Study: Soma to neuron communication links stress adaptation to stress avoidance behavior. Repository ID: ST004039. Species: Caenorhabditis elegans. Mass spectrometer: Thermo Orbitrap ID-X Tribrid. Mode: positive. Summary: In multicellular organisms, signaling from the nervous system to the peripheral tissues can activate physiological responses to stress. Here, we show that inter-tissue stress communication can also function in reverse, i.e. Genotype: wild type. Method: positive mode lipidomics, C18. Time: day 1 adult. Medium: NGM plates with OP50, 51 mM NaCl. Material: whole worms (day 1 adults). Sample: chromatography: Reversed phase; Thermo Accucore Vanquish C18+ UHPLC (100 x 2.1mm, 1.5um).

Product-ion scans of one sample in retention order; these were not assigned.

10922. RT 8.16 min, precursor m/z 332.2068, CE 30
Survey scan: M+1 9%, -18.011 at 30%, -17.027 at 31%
62.5705; 79 / 75.4055; 72 / 88.1120; 100 / 210.9516; 99 / 314.0358; 77

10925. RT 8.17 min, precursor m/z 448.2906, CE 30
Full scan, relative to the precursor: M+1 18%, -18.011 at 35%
66.0431; 32 / 87.0116; 36 / 88.1119; 100 / 97.0641; 42 / 170.8026; 30 / 317.3397; 33

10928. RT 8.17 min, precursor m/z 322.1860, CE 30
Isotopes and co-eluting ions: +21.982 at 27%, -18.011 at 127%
64.6626; 83 / 93.9324; 85 / 95.5934; 92 / 104.9874; 80 / 110.1336; 100

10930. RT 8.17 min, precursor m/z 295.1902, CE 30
54.8094; 100

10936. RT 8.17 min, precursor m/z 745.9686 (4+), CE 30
216.1235; 89 / 285.1826; 53 / 325.7236; 36 / 327.2891; 50 / 391.7416; 34 / 426.2755; 59 / 485.2873; 28 / 533.3331; 71 / 533.8366; 33 / 567.3638; 36 / 691.9449; 31 / 692.1909; 36 / 692.4438; 52 / 745.9720; 100

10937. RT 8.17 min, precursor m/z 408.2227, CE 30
65.8650; 94 / 73.4534; 72 / 97.0650; 100 / 100.5951; 79 / 119.9526; 80 / 204.8247; 86

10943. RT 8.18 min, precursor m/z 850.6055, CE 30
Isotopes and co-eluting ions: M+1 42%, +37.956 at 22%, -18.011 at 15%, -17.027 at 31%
102.3671; 5 / 146.9812; 7 / 180.5968; 5 / 184.0734; 100 / 667.4769; 5

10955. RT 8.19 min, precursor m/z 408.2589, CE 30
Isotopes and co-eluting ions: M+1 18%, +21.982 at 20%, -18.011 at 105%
85.5459; 100 / 154.8219; 98

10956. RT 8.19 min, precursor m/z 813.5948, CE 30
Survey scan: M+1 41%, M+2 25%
86.0963; 20 / 146.9816; 39 / 184.0733; 100 / 185.0761; 13 / 254.8625; 6 / 487.5162; 6 / 631.4667; 55 / 755.4690; 17

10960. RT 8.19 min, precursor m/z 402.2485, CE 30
88.1120; 100 / 96.9844; 67 / 102.1274; 80 / 135.0032; 70 / 248.1798; 89

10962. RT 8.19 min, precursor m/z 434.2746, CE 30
59.0603; 53 / 88.1121; 100 / 155.8475; 52 / 217.2724; 52 / 381.2848; 55 / 431.5261; 54

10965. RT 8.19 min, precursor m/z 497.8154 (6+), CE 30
335.5704; 83 / 375.8978; 97 / 450.2908; 88 / 667.1146; 75 / 1010.8185; 90 / 1810.3596; 100 / 1892.8359; 100

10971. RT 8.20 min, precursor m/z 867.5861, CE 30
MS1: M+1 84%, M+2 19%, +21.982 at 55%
102.0548; 17 / 184.0731; 100 / 185.0767; 16 / 339.2868; 15 / 623.5052; 26

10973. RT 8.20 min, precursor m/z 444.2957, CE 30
88.1114; 84 / 179.9902; 88 / 225.2256; 88 / 225.9145; 100 / 232.2945; 81 / 430.1088; 95

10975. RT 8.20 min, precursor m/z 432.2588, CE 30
58.1860; 44 / 62.3333; 50 / 88.1117; 100 / 99.8448; 49 / 109.3556; 48 / 123.3739; 46 / 135.3355; 48 / 140.7322; 47 / 354.3760; 48

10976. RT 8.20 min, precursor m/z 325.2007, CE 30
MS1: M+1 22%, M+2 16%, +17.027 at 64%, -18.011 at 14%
53.9232; 90 / 113.0593; 97 / 137.9371; 100 / 216.0392; 93

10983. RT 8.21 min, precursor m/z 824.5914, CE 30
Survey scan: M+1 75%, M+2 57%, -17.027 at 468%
184.0524; 4 / 184.0731; 100 / 213.2571; 3 / 284.1844; 4 / 296.2274; 3 / 340.3215; 18 / 341.3249; 12 / 366.3374; 3 / 446.9850; 3 / 481.2228; 3 / 623.5071; 5 / 624.5117; 3

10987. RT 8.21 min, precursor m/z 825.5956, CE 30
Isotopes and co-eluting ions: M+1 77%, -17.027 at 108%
122.0089; 3 / 146.9816; 44 / 184.0524; 4 / 184.0731; 65 / 185.0762; 6 / 337.2722; 3 / 341.3282; 5 / 576.9535; 2 / 621.4893; 9 / 643.4691; 100 / 643.6065; 4 / 767.4594; 19 / 825.6015; 2

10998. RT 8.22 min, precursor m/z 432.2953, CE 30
50.6794; 35 / 67.3070; 30 / 78.4938; 30 / 86.2146; 34 / 88.1119; 100 / 91.4353; 29 / 91.7894; 36 / 103.3550; 28 / 119.0852; 28 / 119.7383; 30

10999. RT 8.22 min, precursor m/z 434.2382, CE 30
54.0310; 100 / 56.0355; 80 / 59.9330; 78 / 120.8343; 70

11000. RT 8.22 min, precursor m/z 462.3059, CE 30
56.9219; 70 / 70.9286; 86 / 88.1121; 100 / 97.0648; 90 / 123.0816; 75 / 173.0105; 71 / 366.1623; 75

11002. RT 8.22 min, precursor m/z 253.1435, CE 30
94.1888; 91 / 100.6080; 100 / 210.4397; 83

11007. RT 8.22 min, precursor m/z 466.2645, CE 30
65.8973; 85 / 187.8484; 100 / 236.1109; 83 / 261.1440; 89 / 448.0162; 89

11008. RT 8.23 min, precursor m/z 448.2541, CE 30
62.9660; 41 / 88.1121; 100 / 104.0103; 40 / 110.9785; 41 / 149.0233; 50 / 234.1288; 43 / 310.8085; 53

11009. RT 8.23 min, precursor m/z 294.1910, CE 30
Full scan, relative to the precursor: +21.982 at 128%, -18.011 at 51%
63.0674; 94 / 68.4681; 100 / 78.5189; 97 / 91.8864; 100 / 115.0757; 89 / 183.4497; 99

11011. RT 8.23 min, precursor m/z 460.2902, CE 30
59.0604; 39 / 88.1120; 54 / 159.0651; 95 / 214.7797; 46 / 383.3141; 100

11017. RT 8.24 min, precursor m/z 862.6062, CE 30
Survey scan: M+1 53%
116.0439; 4 / 184.0732; 100 / 240.4641; 4 / 804.5481; 7

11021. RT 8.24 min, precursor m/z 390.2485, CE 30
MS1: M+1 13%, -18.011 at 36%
61.7205; 9 / 71.0856; 14 / 72.6438; 8 / 120.3816; 8 / 149.0231; 100 / 155.5871; 8 / 167.0339; 10 / 307.5369; 8

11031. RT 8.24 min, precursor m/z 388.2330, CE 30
53.1285; 45 / 59.0605; 45 / 72.4848; 49 / 88.1123; 100 / 104.6578; 42 / 196.5532; 43

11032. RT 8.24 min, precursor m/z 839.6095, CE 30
184.0731; 100 / 185.0773; 7 / 243.8952; 3 / 623.5021; 5 / 628.0457; 3

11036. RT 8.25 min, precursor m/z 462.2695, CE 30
58.4986; 88 / 67.7365; 76 / 80.8400; 76 / 88.1121; 100

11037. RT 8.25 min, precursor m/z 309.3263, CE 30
60.9075; 13 / 214.0079; 13 / 217.1641; 12 / 242.1251; 12 / 309.3265; 100

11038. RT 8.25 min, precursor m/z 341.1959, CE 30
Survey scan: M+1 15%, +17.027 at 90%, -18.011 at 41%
96.0895; 88 / 133.8543; 91 / 200.8815; 96 / 333.1870; 100

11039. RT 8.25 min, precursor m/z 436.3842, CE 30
77.9637; 16 / 108.0742; 18 / 149.0228; 100 / 167.0337; 24 / 368.3403; 17 / 436.3839; 37

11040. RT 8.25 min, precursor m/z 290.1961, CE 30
51.8025; 22 / 101.1497; 27 / 110.5507; 25 / 127.0748; 31 / 135.1783; 26 / 169.0863; 100

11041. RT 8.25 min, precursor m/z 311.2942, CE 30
67.9082; 87 / 113.6243; 85 / 126.7621; 100

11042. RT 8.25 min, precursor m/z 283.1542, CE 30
97.0461; 64 / 163.8892; 57 / 185.0843; 51 / 283.1503; 100

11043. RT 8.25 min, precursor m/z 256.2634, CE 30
111.0441; 21 / 179.9955; 20 / 256.2631; 100

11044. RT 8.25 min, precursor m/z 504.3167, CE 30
76.9914; 84 / 165.9660; 96 / 290.7642; 100 / 349.2656; 96

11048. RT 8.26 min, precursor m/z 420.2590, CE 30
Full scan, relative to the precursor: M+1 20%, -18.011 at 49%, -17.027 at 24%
54.4075; 89 / 56.3586; 89 / 59.0604; 100 / 66.7276; 88 / 96.4874; 78 / 147.2084; 73 / 252.7811; 94 / 272.2683; 75

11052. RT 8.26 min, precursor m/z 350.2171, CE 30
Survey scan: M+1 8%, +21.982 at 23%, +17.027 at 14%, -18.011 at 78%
88.8030; 94 / 99.0439; 90 / 117.8146; 98 / 324.3951; 100

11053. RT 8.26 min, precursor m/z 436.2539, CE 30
71.0857; 27 / 149.0235; 100 / 153.9401; 15 / 260.9226; 18

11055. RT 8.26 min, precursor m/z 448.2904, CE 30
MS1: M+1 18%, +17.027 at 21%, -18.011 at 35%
77.0245; 40 / 88.1120; 100 / 99.0437; 37 / 253.7693; 36

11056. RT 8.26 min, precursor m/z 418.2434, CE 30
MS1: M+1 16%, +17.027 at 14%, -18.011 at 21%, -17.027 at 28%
59.0604; 100 / 70.2375; 100 / 119.7825; 88 / 202.7095; 94 / 241.7909; 86 / 263.5614; 88 / 317.3339; 84

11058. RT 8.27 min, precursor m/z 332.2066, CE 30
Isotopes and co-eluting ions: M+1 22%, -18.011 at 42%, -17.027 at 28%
83.8784; 98 / 169.9590; 97 / 220.9308; 100 / 257.7141; 91

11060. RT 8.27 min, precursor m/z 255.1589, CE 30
137.0952; 77 / 192.9000; 71 / 195.1368; 100 / 198.7620; 75

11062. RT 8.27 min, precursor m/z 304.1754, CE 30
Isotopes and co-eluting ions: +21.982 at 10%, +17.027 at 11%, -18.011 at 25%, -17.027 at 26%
75.3647; 84 / 75.5309; 90 / 115.9494; 100 / 177.9859; 91

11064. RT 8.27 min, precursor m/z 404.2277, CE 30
58.1509; 45 / 63.8932; 45 / 88.1120; 100 / 106.7328; 40 / 111.2680; 38 / 295.7071; 44

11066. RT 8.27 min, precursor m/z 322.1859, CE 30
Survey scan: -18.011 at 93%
65.9010; 92 / 99.1363; 95 / 102.8846; 100 / 195.2478; 95

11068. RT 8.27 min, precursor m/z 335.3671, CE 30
97.0651; 52 / 97.1011; 100 / 123.0803; 60 / 125.0602; 52 / 325.8610; 51

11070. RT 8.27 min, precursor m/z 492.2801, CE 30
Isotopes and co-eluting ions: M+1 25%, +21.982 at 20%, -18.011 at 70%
63.9307; 50 / 88.1119; 100 / 102.1277; 64 / 125.9229; 44 / 302.0809; 41 / 348.9290; 47

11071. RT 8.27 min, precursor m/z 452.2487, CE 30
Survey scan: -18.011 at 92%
52.0333; 72 / 64.9855; 76 / 78.9729; 93 / 98.0201; 74 / 133.0858; 100

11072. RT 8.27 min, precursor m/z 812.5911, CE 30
86.0964; 10 / 118.0037; 9 / 184.0730; 100 / 192.0399; 12 / 421.8141; 10 / 433.1225; 10 / 476.0388; 9

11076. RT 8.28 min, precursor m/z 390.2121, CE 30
94.0987; 8 / 149.0230; 100 / 167.0333; 9 / 334.2908; 9

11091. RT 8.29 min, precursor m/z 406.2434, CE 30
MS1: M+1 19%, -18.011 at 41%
106.9480; 96 / 123.0804; 89 / 127.9686; 100 / 171.8036; 82 / 177.0749; 80

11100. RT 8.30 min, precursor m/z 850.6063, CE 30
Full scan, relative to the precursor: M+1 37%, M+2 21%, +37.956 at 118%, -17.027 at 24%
170.9240; 5 / 184.0733; 100 / 622.5102; 7 / 700.7041; 5

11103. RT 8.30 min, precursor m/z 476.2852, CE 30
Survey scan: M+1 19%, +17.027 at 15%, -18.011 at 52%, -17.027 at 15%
58.9174; 75 / 74.9329; 76 / 83.8895; 84 / 88.1125; 100

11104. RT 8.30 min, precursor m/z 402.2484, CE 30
75.8851; 47 / 88.1119; 100 / 140.1369; 48 / 384.4169; 53

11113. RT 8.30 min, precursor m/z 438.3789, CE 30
65.9980; 45 / 89.0599; 100 / 92.9886; 54 / 101.0596; 59 / 133.0865; 71

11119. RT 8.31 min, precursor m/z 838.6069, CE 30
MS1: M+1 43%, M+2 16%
184.0523; 4 / 184.0733; 100 / 780.5621; 5

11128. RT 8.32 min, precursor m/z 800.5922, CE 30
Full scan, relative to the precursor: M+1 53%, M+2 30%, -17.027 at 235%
184.0731; 100 / 203.9080; 3 / 360.2782; 3 / 417.0666; 3 / 753.6458; 3

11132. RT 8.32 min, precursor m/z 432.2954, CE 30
51.3624; 25 / 51.9711; 22 / 88.1120; 100 / 112.2013; 23 / 140.0063; 26 / 145.4809; 25

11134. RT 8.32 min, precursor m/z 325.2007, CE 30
77.0170; 91 / 129.1077; 100 / 169.0288; 96 / 294.6877; 94

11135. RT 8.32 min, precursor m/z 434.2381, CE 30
58.3003; 59 / 88.1122; 100 / 112.7857; 59 / 138.0985; 59 / 149.3259; 57 / 163.7031; 67 / 241.9529; 58 / 257.6305; 57 / 358.5266; 62

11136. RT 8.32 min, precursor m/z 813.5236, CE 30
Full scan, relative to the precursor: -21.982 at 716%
86.0965; 19 / 146.9819; 44 / 184.0727; 94 / 185.0779; 10 / 609.4850; 13 / 631.4702; 100 / 696.7538; 11 / 755.4606; 24 / 813.5269; 33

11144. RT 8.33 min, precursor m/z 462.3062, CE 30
88.1117; 100 / 97.0643; 87 / 99.0439; 93 / 113.0592; 77 / 219.0881; 75

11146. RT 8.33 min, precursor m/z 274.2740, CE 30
55.9367; 33 / 113.0590; 43 / 169.1209; 40 / 193.1227; 64 / 239.1292; 60 / 274.2742; 100

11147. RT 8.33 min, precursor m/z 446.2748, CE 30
76.9842; 41 / 88.1122; 100 / 120.0680; 35 / 183.8853; 40 / 441.7413; 35

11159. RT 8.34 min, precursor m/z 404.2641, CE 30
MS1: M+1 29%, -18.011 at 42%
50.7222; 84 / 51.9445; 89 / 52.2828; 86 / 65.6424; 100 / 136.7334; 82 / 323.6010; 94

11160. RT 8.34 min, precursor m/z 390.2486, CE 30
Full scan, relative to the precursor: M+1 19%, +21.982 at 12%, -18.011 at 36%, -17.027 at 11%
88.1123; 16 / 149.0235; 100 / 171.1768; 12 / 329.0125; 11 / 370.2123; 11

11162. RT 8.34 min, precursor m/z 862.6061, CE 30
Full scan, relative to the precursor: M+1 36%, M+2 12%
119.8487; 6 / 184.0731; 100 / 804.5612; 12

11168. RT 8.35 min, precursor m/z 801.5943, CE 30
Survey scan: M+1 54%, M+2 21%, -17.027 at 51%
86.0963; 25 / 95.0715; 5 / 146.9396; 5 / 146.9814; 78 / 184.0732; 85 / 185.0767; 8 / 503.5444; 5 / 597.4881; 28 / 619.4695; 100 / 743.4573; 37

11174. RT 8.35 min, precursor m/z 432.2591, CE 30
67.5482; 41 / 85.4269; 41 / 88.1119; 100 / 133.3136; 43 / 194.2559; 49

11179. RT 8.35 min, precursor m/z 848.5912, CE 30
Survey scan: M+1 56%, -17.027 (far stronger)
170.0583; 40 / 180.0766; 9 / 184.0738; 28 / 198.0250; 8 / 218.2307; 10 / 337.2743; 38 / 621.4890; 100 / 622.5026; 14 / 683.2700; 9

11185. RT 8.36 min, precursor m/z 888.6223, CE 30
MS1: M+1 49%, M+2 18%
184.0732; 100 / 830.5690; 4

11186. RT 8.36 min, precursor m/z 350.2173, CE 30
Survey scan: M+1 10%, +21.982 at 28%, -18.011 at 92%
67.3292; 100 / 69.7391; 94 / 91.3931; 91 / 108.3605; 87 / 345.7420; 85

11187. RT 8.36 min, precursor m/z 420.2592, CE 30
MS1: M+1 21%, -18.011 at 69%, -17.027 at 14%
56.5719; 79 / 65.0339; 81 / 66.8455; 86 / 79.2387; 90 / 274.6455; 100 / 385.1918; 100

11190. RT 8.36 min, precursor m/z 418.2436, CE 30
51.9474; 79 / 74.0965; 88 / 86.9974; 78 / 88.1122; 100 / 276.1444; 82

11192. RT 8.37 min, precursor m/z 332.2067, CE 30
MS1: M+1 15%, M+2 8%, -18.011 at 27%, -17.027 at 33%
68.0780; 96 / 99.0444; 91 / 112.9897; 100 / 178.8868; 100

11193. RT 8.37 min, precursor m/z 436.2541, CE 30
62.4769; 22 / 73.5972; 23 / 75.7833; 24 / 89.6207; 24 / 117.1038; 23 / 149.0234; 100 / 331.7177; 25

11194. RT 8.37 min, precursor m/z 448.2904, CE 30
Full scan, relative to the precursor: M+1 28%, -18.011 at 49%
53.3358; 41 / 58.6858; 43 / 68.6183; 49 / 76.7802; 43 / 88.1120; 100 / 162.4038; 39

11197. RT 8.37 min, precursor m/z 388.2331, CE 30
88.1121; 100 / 99.3752; 55 / 151.2967; 35 / 165.8927; 36 / 178.2904; 46 / 328.8427; 41 / 331.4274; 44

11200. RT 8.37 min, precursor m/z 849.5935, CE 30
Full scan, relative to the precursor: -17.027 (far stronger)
170.0588; 21 / 171.8635; 15 / 179.1663; 15 / 184.0728; 100 / 398.3379; 16 / 621.4924; 21 / 622.4923; 51 / 716.8513; 16

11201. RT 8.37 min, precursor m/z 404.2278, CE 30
51.9469; 61 / 88.1117; 100 / 113.1054; 56 / 272.0345; 68 / 348.2791; 48

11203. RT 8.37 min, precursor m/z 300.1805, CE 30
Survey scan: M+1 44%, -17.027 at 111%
65.6750; 83 / 92.5577; 83 / 134.5878; 100 / 181.6712; 78 / 222.7138; 84

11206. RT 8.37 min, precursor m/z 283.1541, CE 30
104.7029; 100 / 171.8069; 95 / 239.9854; 95

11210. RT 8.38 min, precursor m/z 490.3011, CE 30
52.5748; 77 / 56.5755; 100 / 99.0447; 75 / 128.9497; 78 / 189.5737; 75

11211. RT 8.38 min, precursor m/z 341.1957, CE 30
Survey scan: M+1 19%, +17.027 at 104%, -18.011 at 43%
58.1624; 84 / 63.8740; 81 / 145.2996; 85 / 188.1524; 100 / 265.9055; 88

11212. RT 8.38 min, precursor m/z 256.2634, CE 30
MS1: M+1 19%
56.4053; 17 / 66.5383; 18 / 124.4717; 16 / 256.2628; 100

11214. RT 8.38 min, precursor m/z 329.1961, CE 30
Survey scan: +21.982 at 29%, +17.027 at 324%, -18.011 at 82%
57.0752; 85 / 63.5553; 86 / 65.6068; 78 / 108.3936; 100 / 250.3102; 94

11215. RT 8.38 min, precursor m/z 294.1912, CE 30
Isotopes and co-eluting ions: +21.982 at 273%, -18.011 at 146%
74.0532; 100 / 108.7736; 93
